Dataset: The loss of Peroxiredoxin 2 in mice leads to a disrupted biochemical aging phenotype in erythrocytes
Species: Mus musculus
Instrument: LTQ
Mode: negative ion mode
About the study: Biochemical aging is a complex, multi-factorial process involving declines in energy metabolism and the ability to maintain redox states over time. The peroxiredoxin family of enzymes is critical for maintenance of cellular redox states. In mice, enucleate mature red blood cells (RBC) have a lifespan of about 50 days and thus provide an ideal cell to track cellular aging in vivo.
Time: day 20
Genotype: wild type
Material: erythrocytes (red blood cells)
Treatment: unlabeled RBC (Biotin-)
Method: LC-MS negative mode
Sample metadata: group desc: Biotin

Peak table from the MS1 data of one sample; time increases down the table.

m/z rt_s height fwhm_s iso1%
477.5 366 6.0e3 4 -
442.3 366 4.7e3 4 -
358.5 366 4.7e3 7 -
237.2 366 3.9e3 6 -
422.7 366 3.0e3 7 -
521.6 366 2.6e3 6 -
894.2 366 2.1e3 2 -
279.3 366 1.2e4 30 -
102.2 366 1.1e4 27 -
396.6 366 9.7e3 4 -
828.2 366 5.0e3 6 -
235.1 366 3.2e3 14 -
358.0 366 3.1e3 4 -
204.3 366 2.8e3 6 -
335.4 366 1.9e3 4 -
845.1 366 8.2e3 6 -
264.3 366 7.1e3 7 -
153.1 366 6.3e3 17 -
408.4 366 3.9e3 5 -
843.3 366 3.7e3 8 -
427.4 366 3.3e3 8 -
428.4 366 2.9e3 8 -
711.7 366 2.5e3 3 -
687.4 366 2.3e3 3 -
483.4 366 2.2e3 3 -
805.4 367 1.2e4 8 -
167.2 367 8.3e3 57 -
864.3 367 5.3e3 5 -
750.6 367 4.7e3 3 -
562.6 367 4.4e3 11 -
668.2 367 4.3e3 3 -
280.4 367 4.2e3 5 -
777.2 367 4.0e3 6 -
371.0 367 3.8e3 2 -
413.1 367 3.5e3 3 -
697.4 367 2.5e3 9 -
869.4 367 6.2e3 5 -
633.5 367 6.2e3 12 -
610.9 367 5.4e3 8 -
353.7 367 4.3e3 3 -
